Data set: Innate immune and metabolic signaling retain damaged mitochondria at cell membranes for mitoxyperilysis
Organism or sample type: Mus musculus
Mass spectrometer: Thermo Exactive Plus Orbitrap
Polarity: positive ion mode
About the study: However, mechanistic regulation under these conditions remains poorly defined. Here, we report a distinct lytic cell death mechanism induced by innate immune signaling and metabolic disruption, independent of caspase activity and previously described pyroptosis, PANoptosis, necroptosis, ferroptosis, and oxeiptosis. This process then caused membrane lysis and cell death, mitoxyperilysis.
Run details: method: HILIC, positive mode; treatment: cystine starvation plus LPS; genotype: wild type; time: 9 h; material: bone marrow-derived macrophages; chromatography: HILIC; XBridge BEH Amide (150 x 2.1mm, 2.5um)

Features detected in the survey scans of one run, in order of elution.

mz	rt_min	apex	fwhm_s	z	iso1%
99.013	14.20	2.7e5	10	-	-
104.096	14.20	2.5e5	14	-	-
104.117	14.20	2.4e5	14	-	-
104.119	14.20	2.0e5	14	-	-
641.339	14.24	4.2e5	17	2	71
614.380	14.24	3.9e5	22	2	65
104.079	14.24	3.0e5	14	-	-
721.449	14.24	2.8e5	26	-	-
533.355	14.28	7.8e5	26	2	65
104.079	14.28	5.8e5	12	-	-
148.114	14.28	4.7e5	19	-	-
707.073	14.28	3.8e5	92	-	-
117.113	14.28	3.2e5	14	-	-
397.043	14.28	2.7e5	104	-	-
118.122	14.32	6.0e5	14	-	-
104.135	14.32	4.7e5	7	-	-
215.983	14.32	2.6e5	52	-	-
553.058	14.32	2.2e5	68	-	-
716.057	14.32	2.2e5	73	-	-
419.044	14.32	2.1e5	12	-	-
245.189	14.32	1.9e5	63	-	-
72.081	14.36	9.0e5	10	-	-
136.075	14.36	8.9e5	19	-	-
368.159	14.36	6.0e5	10	1	18
199.180	14.36	4.4e5	12	-	-
524.349	14.36	4.1e5	31	1	21
183.936	14.36	2.4e5	92	-	-
289.040	14.40	4.8e5	70	-	-
267.100	14.40	2.9e5	19	-	-
185.933	14.40	1.9e5	88	-	-
201.159	14.40	1.8e5	12	-	-
285.046	14.44	2.1e6	96	-	-
60.056	14.44	2.0e6	9	-	-
287.043	14.44	1.3e6	94	-	-
283.049	14.44	1.3e6	94	-	-
181.037	14.44	1.1e6	123	-	-
114.066	14.44	1.1e6	12	-	-
344.040	14.44	6.6e5	151	-	-
117.102	14.44	5.7e5	9	-	-
232.043	14.44	4.8e5	120	-	-
230.046	14.44	3.8e5	94	-	-
102.091	14.48	1.5e6	12	-	-
238.093	14.48	1.4e6	14	1	8
99.013	14.48	3.2e5	33	-	-
336.190	14.48	3.1e5	14	-	-
461.253	14.48	2.8e5	16	-	-
204.159	14.48	2.1e5	7	-	-
134.117	14.52	7.6e5	12	-	-
364.852	14.52	3.0e5	26	2	36
191.048	14.52	2.7e5	32	-	-
72.081	14.56	1.5e6	16	-	-
496.165	14.56	7.4e5	14	-	-
807.891	14.56	6.8e5	9	2	103
91.054	14.56	6.8e5	14	-	-
862.620	14.56	5.5e5	12	1	53
329.158	14.56	3.8e5	51	-	-
170.081	14.56	3.7e5	37	-	-
780.930	14.56	3.6e5	16	2	108
206.084	14.56	2.9e5	28	-	-
360.200	14.56	2.5e5	11	-	-
158.117	14.56	2.2e5	14	-	-
170.060	14.59	1.8e6	11	-	-
296.992	14.59	1.7e6	14	-	-
164.128	14.59	1.6e6	9	-	-
294.992	14.59	1.6e6	14	-	-
130.065	14.59	1.5e6	14	-	-
709.069	14.59	1.5e6	104	-	-
88.076	14.59	1.3e6	40	-	-
165.021	14.59	1.2e6	25	-	-
393.049	14.59	1.1e6	104	-	-
118.086	14.59	1.0e6	35	-	-
143.073	14.59	9.7e5	11	-	-
120.046	14.59	8.7e5	9	-	-
298.988	14.59	8.3e5	12	-	-
189.068	14.59	6.4e5	11	-	-
142.065	14.59	5.8e5	11	-	-
136.062	14.59	5.4e5	28	-	-
298.096	14.59	5.3e5	28	-	-
103.955	14.59	5.1e5	28	-	-
160.075	14.59	4.2e5	11	-	-
150.055	14.59	4.0e5	28	-	-
117.057	14.59	3.8e5	9	-	-
321.036	14.59	3.3e5	12	-	-
296.989	14.59	3.3e5	11	-	-
138.091	14.59	2.8e5	33	-	-
235.074	14.59	2.8e5	14	-	-
264.107	14.59	2.6e5	16	-	-
217.154	14.59	2.5e5	28	-	-
339.046	14.59	2.3e5	68	-	-
176.037	14.59	2.3e5	23	-	-
154.086	14.59	2.1e5	30	-	-
84.081	14.59	1.9e5	14	-	-
282.026	14.63	2.4e6	14	1	14
189.057	14.63	1.9e6	23	-	-
717.058	14.63	1.8e6	106	-	-
114.091	14.63	1.7e6	9	-	-
129.102	14.63	1.6e6	9	-	-
299.008	14.63	1.5e6	16	1	17
448.049	14.63	1.4e6	82	-	-
236.094	14.63	1.3e6	35	-	-
297.007	14.63	1.2e6	14	-	-
120.115	14.63	1.2e6	11	-	-
166.143	14.63	1.0e6	9	-	-
151.098	14.63	9.8e5	9	-	-
221.091	14.63	7.6e5	14	-	-
337.141	14.63	7.2e5	30	-	-
254.984	14.63	6.7e5	14	-	-
206.094	14.63	6.2e5	14	-	-
497.058	14.63	5.5e5	25	-	-
166.029	14.63	5.3e5	9	-	-
501.052	14.63	4.8e5	25	-	-
191.073	14.63	4.7e5	25	-	-
104.070	14.63	4.5e5	21	-	-
128.053	14.63	4.5e5	28	-	-
74.023	14.63	4.0e5	14	-	-
506.242	14.63	3.9e5	12	-	-
253.986	14.63	3.8e5	14	-	-
86.060	14.63	3.7e5	9	-	-
115.054	14.63	3.6e5	12	-	-
104.062	14.63	3.5e5	11	-	-
217.026	14.63	3.4e5	14	-	-
552.059	14.63	3.3e5	56	-	-
303.000	14.63	3.3e5	14	-	-
225.034	14.63	2.8e5	14	-	-
495.062	14.63	2.7e5	23	-	-
554.055	14.63	2.5e5	23	-	-
188.037	14.63	2.4e5	23	-	-
346.130	14.63	2.3e5	23	-	-
90.063	14.63	2.2e5	116	-	-
256.981	14.63	2.1e5	14	-	-
99.044	14.63	2.0e5	11	-	-
100.112	14.63	1.9e5	18	-	-
260.977	14.63	1.8e5	9	-	-
167.083	14.67	2.6e6	14	1	11
121.078	14.67	2.4e6	14	-	-
150.112	14.67	2.1e6	9	-	-
91.054	14.67	2.0e6	11	-	-
182.067	14.67	1.6e6	16	-	-
77.038	14.67	1.6e6	14	-	-
190.086	14.67	1.6e6	14	1	13
93.070	14.67	1.6e6	9	-	-
261.974	14.67	1.5e6	14	-	-
105.070	14.67	1.4e6	14	-	-
239.247	14.67	1.2e6	7	-	-
147.011	14.67	1.2e6	23	-	-
119.073	14.67	1.0e6	14	-	-
121.064	14.67	8.3e5	14	-	-
423.060	14.67	8.1e5	9	-	-
719.055	14.67	6.9e5	108	-	-
79.054	14.67	6.5e5	14	-	-
148.075	14.67	6.4e5	16	-	-
178.016	14.67	5.2e5	11	-	-
841.939	14.67	5.0e5	16	2	93
88.063	14.67	4.1e5	123	-	-
421.060	14.67	3.9e5	9	-	-
182.081	14.67	3.8e5	23	-	-
503.049	14.67	2.8e5	23	-	-
721.052	14.67	2.7e5	52	-	-
234.040	14.67	2.3e5	123	-	-
261.031	14.67	2.1e5	11	-	-
323.052	14.67	2.0e5	11	-	-
78.984	14.67	2.0e5	18	-	-
433.246	14.71	1.5e6	9	-	-
120.046	14.71	1.5e6	9	-	-
60.045	14.71	1.4e6	73	-	-
814.981	14.71	8.9e5	18	2	79
389.076	14.71	5.4e5	11	-	-
160.042	14.71	4.7e5	28	-	-
166.062	14.71	4.3e5	11	-	-
353.099	14.71	3.0e5	9	-	-
391.072	14.71	3.0e5	11	-	-
127.086	14.71	2.7e5	16	-	-
733.955	14.71	2.4e5	9	-	-
827.924	14.71	2.3e5	11	-	-
341.043	14.71	2.3e5	99	-	-
148.042	14.71	2.1e5	14	-	-
188.927	14.71	2.0e5	44	-	-
152.070	14.71	1.9e5	25	-	-
353.115	14.74	2.5e6	18	1	17
85.028	14.74	1.1e6	11	-	-
159.065	14.74	7.6e5	9	-	-
302.206	14.74	6.9e5	14	-	-
132.062	14.74	6.0e5	11	-	-
309.125	14.74	5.7e5	28	-	-
144.102	14.74	4.9e5	9	-	-
166.145	14.74	2.8e5	9	-	-
100.075	14.74	2.6e5	21	-	-
105.090	14.74	2.5e5	52	-	-
178.053	14.74	2.2e5	40	-	-
786.886	14.78	2.5e6	9	2	80
192.065	14.78	1.5e6	14	-	-
750.920	14.78	8.1e5	9	2	81
801.972	14.78	8.0e5	16	2	83
520.508	14.78	6.6e5	12	-	-
389.055	14.78	5.6e5	99	-	-
773.941	14.78	5.1e5	9	2	63
829.434	14.78	4.3e5	16	1	33
800.965	14.78	3.8e5	14	2	94
115.075	14.78	3.2e5	12	-	-
94.065	14.78	3.0e5	9	-	-
197.044	14.78	2.1e5	9	-	-
788.458	14.78	2.0e5	9	-	-
256.081	14.78	1.9e5	12	-	-
263.138	14.82	2.6e6	18	1	16
292.102	14.82	2.5e6	12	1	12
267.020	14.82	1.6e6	12	-	-
133.099	14.82	1.5e6	12	-	-
355.092	14.82	1.1e6	9	-	-
225.993	14.82	1.0e6	14	-	-
126.055	14.82	9.8e5	14	-	-
353.091	14.82	9.7e5	9	-	-
678.900	14.82	9.2e5	9	2	75
250.037	14.82	8.8e5	14	-	-
225.995	14.82	8.2e5	14	-	-
357.088	14.82	6.8e5	9	-	-
269.016	14.82	6.7e5	14	-	-
227.990	14.82	5.3e5	16	-	-
133.059	14.82	5.2e5	14	-	-
89.034	14.82	4.7e5	16	-	-
221.000	14.82	4.4e5	12	-	-
266.108	14.82	4.1e5	12	-	-
669.896	14.82	4.0e5	9	-	-
261.028	14.82	3.9e5	12	-	-
262.027	14.82	3.6e5	16	-	-
146.043	14.82	3.6e5	9	-	-
220.002	14.82	3.5e5	12	-	-
853.434	14.82	3.4e5	9	-	-
538.519	14.82	3.3e5	14	-	-
81.045	14.82	3.3e5	9	-	-
240.008	14.82	3.1e5	14	-	-
80.049	14.82	2.5e5	18	-	-
306.111	14.82	2.5e5	9	-	-
133.060	14.82	2.3e5	12	-	-
140.082	14.82	2.1e5	12	-	-
843.445	14.82	2.0e5	14	-	-
90.062	14.82	1.9e5	28	-	-
294.226	14.82	1.8e5	9	-	-
248.042	14.86	2.3e6	14	-	-
303.140	14.86	1.9e6	7	-	-
222.097	14.86	1.4e6	9	-	-
144.065	14.86	1.3e6	14	-	-
84.911	14.86	1.3e6	9	-	-
168.065	14.86	1.1e6	14	-	-
153.040	14.86	8.0e5	9	-	-
281.098	14.86	8.0e5	9	-	-
132.141	14.86	6.8e5	14	-	-
86.117	14.86	3.7e5	9	-	-
188.128	14.86	3.4e5	14	-	-
289.068	14.86	3.1e5	12	-	-
113.047	14.86	3.0e5	14	-	-
97.065	14.86	2.9e5	9	-	-
270.074	14.86	2.9e5	14	-	-
128.070	14.86	2.6e5	28	-	-
245.089	14.86	2.3e5	12	-	-
242.008	14.86	2.3e5	9	-	-
335.115	14.86	1.9e5	9	-	-
146.165	14.90	1.0e6	14	-	-
129.138	14.90	2.2e5	16	-	-
250.093	14.90	1.9e5	12	-	-
79.990	14.94	1.0e6	21	-	-
174.123	14.94	4.3e5	12	-	-
468.979	14.94	2.3e5	17	-	-
756.919	14.98	1.6e6	14	-	-
91.966	14.98	6.2e5	17	-	-
330.057	14.98	6.1e5	14	1	17
760.913	14.98	4.8e5	12	-	-
466.982	14.98	3.2e5	17	-	-
372.068	14.98	3.1e5	14	-	-
116.892	14.98	3.1e5	12	-	-
489.909	14.98	2.1e5	10	-	-
561.843	14.98	2.0e5	10	-	-
379.908	15.02	2.3e6	14	-	-
754.922	15.02	2.0e6	14	-	-
775.851	15.02	2.0e6	10	-	-
381.905	15.02	2.0e6	14	-	-
777.848	15.02	1.6e6	10	-	-
773.854	15.02	1.6e6	10	-	-
752.924	15.02	1.6e6	14	1	8
796.781	15.02	1.6e6	10	-	-
798.778	15.02	1.5e6	10	-	-
410.622	15.02	1.5e6	10	-	-
388.629	15.02	1.4e6	14	1	9
340.684	15.02	1.4e6	10	-	-
412.619	15.02	1.3e6	10	-	-
400.837	15.02	1.2e6	10	-	-
314.697	15.02	1.2e6	14	1	10
377.910	15.02	1.2e6	14	-	-
486.552	15.02	1.2e6	10	-	-
794.784	15.02	1.2e6	10	-	-
817.710	15.02	1.2e6	10	-	-
484.555	15.02	1.1e6	10	-	-
779.845	15.02	1.1e6	10	-	-
402.834	15.02	1.0e6	10	-	-
462.562	15.02	1.0e6	12	-	-
312.700	15.02	9.8e5	14	1	18
819.708	15.02	9.7e5	10	-	-
464.559	15.02	9.6e5	14	-	-
758.916	15.02	9.4e5	14	-	-
383.902	15.02	9.3e5	14	-	-
800.775	15.02	8.5e5	10	-	-
815.713	15.02	8.5e5	10	-	-
386.632	15.02	8.4e5	14	-	-
488.549	15.02	8.0e5	10	-	-
408.625	15.02	7.7e5	10	-	-
771.857	15.02	7.4e5	10	-	-
560.484	15.02	6.9e5	10	-	-
838.639	15.02	6.9e5	10	-	-
466.557	15.02	6.6e5	12	-	-
840.636	15.02	6.3e5	10	-	-
821.705	15.02	6.0e5	10	-	-
414.617	15.02	5.9e5	10	-	-
792.787	15.02	5.9e5	10	-	-
538.492	15.02	5.8e5	10	-	-
190.823	15.02	5.7e5	10	-	-
266.752	15.02	5.4e5	10	-	-
836.641	15.02	5.1e5	10	-	-
398.840	15.02	5.1e5	10	-	-
404.831	15.02	5.0e5	10	-	-
482.557	15.02	5.0e5	10	-	-
558.486	15.02	4.9e5	10	-	-
392.624	15.02	4.9e5	12	-	-
781.843	15.02	4.8e5	10	-	-
421.766	15.02	4.7e5	10	-	-
460.565	15.02	4.7e5	10	-	-
536.495	15.02	4.4e5	10	-	-
218.902	15.02	4.4e5	12	-	-
540.490	15.02	4.3e5	10	-	-
802.772	15.02	4.2e5	10	-	-
220.899	15.02	3.9e5	12	-	-
612.423	15.02	3.8e5	10	-	-
432.911	15.02	3.5e5	12	-	-
614.421	15.02	3.2e5	10	-	-
434.908	15.02	3.1e5	12	-	-
487.911	15.02	2.9e5	10	-	-
542.488	15.02	2.7e5	10	-	-
318.693	15.02	2.6e5	12	-	-
610.426	15.02	2.5e5	10	-	-
485.914	15.02	2.5e5	10	-	-
385.899	15.02	2.5e5	12	-	-
468.555	15.02	2.4e5	10	-	-
455.838	15.02	2.2e5	10	-	-
688.352	15.02	2.0e5	10	-	-
241.828	15.02	2.0e5	10	-	-
436.905	15.02	1.9e5	10	-	-
540.915	15.02	1.9e5	10	-	-
239.831	15.02	1.8e5	10	-	-
106.086	15.06	8.6e5	12	-	-
356.981	15.10	1.9e6	19	-	-
733.993	15.10	1.7e6	21	1	8
259.147	15.10	1.7e6	10	-	-
731.996	15.10	1.5e6	21	-	-
362.972	15.10	1.3e6	19	-	-
238.768	15.10	8.1e5	19	-	-
240.765	15.10	7.9e5	19	-	-
737.988	15.10	7.7e5	19	-	-
729.999	15.10	7.6e5	19	-	-
197.972	15.10	6.8e5	19	-	-
199.969	15.10	6.4e5	17	-	-
413.979	15.10	6.0e5	19	-	-
411.981	15.10	5.4e5	17	-	-
126.102	15.10	4.8e5	21	-	-
205.862	15.10	4.3e5	19	-	-
739.985	15.10	3.8e5	19	-	-
364.970	15.10	3.1e5	17	-	-
415.976	15.10	2.8e5	17	-	-
305.975	15.10	2.7e5	17	-	-
409.984	15.10	2.5e5	17	-	-
464.984	15.10	2.5e5	19	-	-
207.859	15.10	2.4e5	19	-	-
728.002	15.10	2.0e5	17	-	-
519.985	15.10	1.9e5	17	-	-
322.054	15.14	1.3e6	10	-	-
260.052	15.14	1.2e6	14	-	-
313.120	15.14	9.1e5	10	-	-
85.028	15.14	9.0e5	12	-	-
333.885	15.14	5.4e5	7	-	-
170.057	15.14	5.4e5	10	-	-
159.065	15.14	4.3e5	10	-	-
335.882	15.14	3.5e5	14	-	-
144.102	15.14	3.4e5	10	-	-
297.930	15.14	3.3e5	10	-	-
242.762	15.14	2.6e5	19	-	-
798.384	15.14	2.1e5	12	-	-
299.927	15.14	1.9e5	17	-	-
179.040	15.18	2.4e6	12	-	-
265.024	15.18	2.1e6	12	-	-
715.061	15.18	2.1e6	9	-	-
144.065	15.18	2.1e6	9	1	6
122.081	15.18	2.1e6	14	-	-
222.097	15.18	2.0e6	9	-	-
248.042	15.18	1.7e6	12	1	8
74.096	15.18	1.7e6	14	-	-
168.065	15.18	1.5e6	9	-	-
146.165	15.18	1.5e6	9	-	-
446.052	15.18	1.4e6	9	-	-
717.058	15.18	1.3e6	9	-	-
192.068	15.18	1.3e6	12	-	-
126.055	15.18	1.3e6	12	-	-
133.099	15.18	1.2e6	9	-	-
709.070	15.18	1.1e6	12	-	-
